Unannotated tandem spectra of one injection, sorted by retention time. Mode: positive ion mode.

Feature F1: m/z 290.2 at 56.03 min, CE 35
STRONG [above 10% of base peak]: 99.0 165.1 171.1 197.0 207.0 271.9 273.0 290.2
WEAK [below 10%]: 138.7 202.5 206.2 229.5 243.8 254.8 259.1

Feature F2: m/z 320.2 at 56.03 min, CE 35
STRONG [above 10% of base peak]: 169.8 184.7 204.2 221.5 225.1 226.2 231.1 235.5 244.8 271.3 278.8 284.6 291.9 296.7 302.5 303.2
WEAK [below 10%]: 154.9 226.9 243.1 288.8

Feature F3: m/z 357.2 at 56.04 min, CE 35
STRONG [above 10% of base peak]: 135.3 227.1 233.4 255.1 321.5 339.2
WEAK [below 10%]: 112.5 178.2 211.1 213.4 227.7 257.3 275.3 283.7 295.2 326.1 340.5 342.0

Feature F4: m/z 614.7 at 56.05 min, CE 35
STRONG [above 10% of base peak]: 341.3 358.6 401.5 407.6 484.9 496.1 552.6 562.4

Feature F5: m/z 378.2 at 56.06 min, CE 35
STRONG [above 10% of base peak]: 113.0 129.2 140.7 145.0 154.9 207.3 230.5 289.0 329.5 333.3 337.5 343.1 344.5 357.4 358.3 359.2 360.3 361.2
WEAK [below 10%]: 122.9 126.9 138.9 147.2 151.0 175.4 181.1 191.0 216.8 238.8 277.2 282.3 300.9 325.0 331.9 336.8 347.2 378.3

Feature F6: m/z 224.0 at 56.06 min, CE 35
STRONG [above 10% of base peak]: 178.1 183.0 207.2
WEAK [below 10%]: 166.2 206.1

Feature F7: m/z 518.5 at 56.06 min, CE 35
STRONG [above 10% of base peak]: 209.9 319.1 322.9 355.0 437.5 460.3 499.9

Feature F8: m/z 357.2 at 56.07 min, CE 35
STRONG [above 10% of base peak]: 315.9 339.2
WEAK [below 10%]: 163.5 174.8 245.5 269.1 311.1 321.7

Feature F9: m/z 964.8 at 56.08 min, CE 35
STRONG [above 10% of base peak]: 640.9 886.0

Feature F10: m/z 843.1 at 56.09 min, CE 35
STRONG [above 10% of base peak]: 387.0 511.1 647.0 735.7 843.3

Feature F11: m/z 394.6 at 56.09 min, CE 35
STRONG [above 10% of base peak]: 131.2 204.1 248.0 276.9 281.1 296.3 307.6 326.5 332.5 337.2 345.2 358.2 358.9 376.3 377.3
WEAK [below 10%]: 323.4 334.1 362.8

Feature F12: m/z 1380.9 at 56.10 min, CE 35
STRONG [above 10% of base peak]: 373.7 1272.4

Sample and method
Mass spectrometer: LTQ-FT (Thermo Fisher Scientific)
Sample: blank or medium control
Data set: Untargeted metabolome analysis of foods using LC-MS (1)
